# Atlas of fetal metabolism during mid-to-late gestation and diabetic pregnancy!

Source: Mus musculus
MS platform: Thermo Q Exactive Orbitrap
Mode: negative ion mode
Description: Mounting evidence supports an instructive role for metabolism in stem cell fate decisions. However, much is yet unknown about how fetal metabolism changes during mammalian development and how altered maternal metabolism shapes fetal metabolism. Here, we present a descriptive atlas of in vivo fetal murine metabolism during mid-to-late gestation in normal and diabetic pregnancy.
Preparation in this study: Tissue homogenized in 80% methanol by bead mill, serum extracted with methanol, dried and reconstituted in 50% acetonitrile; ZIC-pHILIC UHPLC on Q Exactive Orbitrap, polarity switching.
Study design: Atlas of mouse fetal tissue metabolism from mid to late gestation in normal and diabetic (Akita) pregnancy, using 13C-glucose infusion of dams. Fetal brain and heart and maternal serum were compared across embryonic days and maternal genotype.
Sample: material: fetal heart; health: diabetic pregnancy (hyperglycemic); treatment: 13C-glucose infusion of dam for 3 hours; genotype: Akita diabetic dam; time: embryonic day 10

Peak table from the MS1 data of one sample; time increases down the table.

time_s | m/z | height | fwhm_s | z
516 | 341.998 | 1.0e5 | 13 | -
516 | 338.988 | 9.3e4 | 13 | -
516 | 273.037 | 6.1e4 | 20 | -
516 | 616.148 | 5.1e4 | 17 | -
516 | 129.992 | 5.0e4 | 16 | -
516 | 253.050 | 4.4e4 | 20 | -
516 | 120.028 | 3.5e4 | 13 | -
516 | 306.546 | 3.4e4 | 13 | -
516 | 150.039 | 3.2e4 | 13 | -
516 | 226.035 | 3.0e4 | 17 | -
516 | 206.046 | 1.9e4 | 20 | -
516 | 131.025 | 1.9e4 | 13 | -
516 | 122.966 | 1.7e4 | 29 | -
516 | 74.992 | 1.7e4 | 33 | -
519 | 426.021 | 2.5e5 | 20 | 1
519 | 243.027 | 2.5e5 | 20 | -
519 | 398.129 | 2.4e5 | 20 | 1
519 | 351.047 | 1.5e5 | 13 | -
519 | 185.963 | 1.2e5 | 662 | -
519 | 233.077 | 9.5e4 | 16 | -
519 | 232.024 | 7.7e4 | 20 | -
519 | 117.032 | 4.9e4 | 16 | -
519 | 172.024 | 4.7e4 | 39 | -
519 | 176.027 | 3.9e4 | 20 | -
519 | 206.020 | 3.9e4 | 86 | -
519 | 222.015 | 3.3e4 | 20 | -
519 | 117.013 | 2.6e4 | 13 | -
519 | 233.008 | 2.0e4 | 13 | -
519 | 94.028 | 1.7e4 | 16 | -
523 | 122.023 | 3.5e5 | 39 | 1
523 | 193.034 | 3.0e5 | 19 | -
523 | 177.039 | 2.5e5 | 20 | -
523 | 161.992 | 1.6e5 | 13 | -
523 | 160.024 | 1.1e5 | 16 | -
523 | 239.034 | 1.0e5 | 13 | -
523 | 195.029 | 9.3e4 | 20 | -
523 | 157.013 | 7.7e4 | 23 | -
523 | 260.088 | 7.0e4 | 13 | -
523 | 197.008 | 3.1e4 | 16 | -
523 | 192.029 | 3.0e4 | 17 | -
523 | 169.013 | 2.2e4 | 29 | -
526 | 266.967 | 3.6e5 | 10 | -
526 | 120.019 | 3.6e5 | 19 | 1
526 | 123.019 | 1.6e5 | 22 | -
526 | 102.026 | 1.0e5 | 13 | -
526 | 298.023 | 1.0e5 | 23 | -
526 | 148.023 | 8.5e4 | 16 | -
526 | 208.024 | 8.2e4 | 19 | -
526 | 316.034 | 6.6e4 | 23 | -
526 | 231.018 | 5.6e4 | 13 | -
526 | 151.039 | 1.9e4 | 39 | -
529 | 307.007 | 4.1e5 | 13 | -
529 | 288.996 | 4.1e5 | 19 | -
529 | 335.965 | 3.9e5 | 16 | -
529 | 629.895 | 3.3e5 | 13 | -
529 | 727.871 | 2.3e5 | 10 | -
529 | 167.008 | 2.1e5 | 23 | -
529 | 219.977 | 1.2e5 | 16 | -
529 | 164.009 | 9.6e4 | 13 | -
529 | 347.039 | 8.1e4 | 16 | -
529 | 222.999 | 4.6e4 | 13 | -
532 | 194.972 | 5.3e5 | 19 | -
532 | 531.918 | 4.8e5 | 13 | -
532 | 433.941 | 3.0e5 | 16 | -
532 | 258.985 | 2.6e5 | 23 | -
532 | 292.973 | 2.0e5 | 16 | -
532 | 229.011 | 1.8e5 | 29 | -
532 | 326.988 | 1.6e5 | 19 | -
532 | 176.958 | 1.4e5 | 26 | -
532 | 179.009 | 8.8e4 | 29 | -
536 | 96.961 | 5.2e5 | 19 | -
536 | 195.015 | 4.5e5 | 23 | -
536 | 176.926 | 4.4e5 | 13 | -
536 | 194.928 | 4.0e5 | 23 | -
536 | 176.923 | 1.7e5 | 16 | -
536 | 198.917 | 1.4e5 | 36 | -
536 | 78.939 | 1.2e5 | 16 | -
536 | 79.965 | 1.2e5 | 16 | -
536 | 78.955 | 1.1e5 | 26 | -
536 | 176.919 | 1.1e5 | 23 | -
536 | 264.986 | 1.1e5 | 13 | -
536 | 420.020 | 9.5e4 | 13 | -
536 | 182.937 | 9.0e4 | 36 | -
536 | 244.964 | 5.5e4 | 638 | -
536 | 213.014 | 5.4e4 | 30 | -
539 | 314.905 | 5.3e5 | 86 | -
539 | 216.927 | 4.9e5 | 86 | -
539 | 138.018 | 4.9e5 | 26 | -
539 | 97.972 | 3.7e5 | 23 | -
539 | 132.945 | 2.6e5 | 19 | -
539 | 782.806 | 2.5e5 | 29 | -
539 | 73.231 | 2.3e5 | 19 | -
539 | 840.308 | 2.2e5 | 26 | -
539 | 333.059 | 1.6e5 | 19 | -
539 | 490.880 | 1.5e5 | 23 | -
539 | 174.946 | 1.3e5 | 26 | -
539 | 412.869 | 8.2e4 | 79 | -
539 | 170.117 | 7.7e4 | 647 | -
539 | 398.885 | 6.7e4 | 36 | -
539 | 134.942 | 6.5e4 | 26 | -
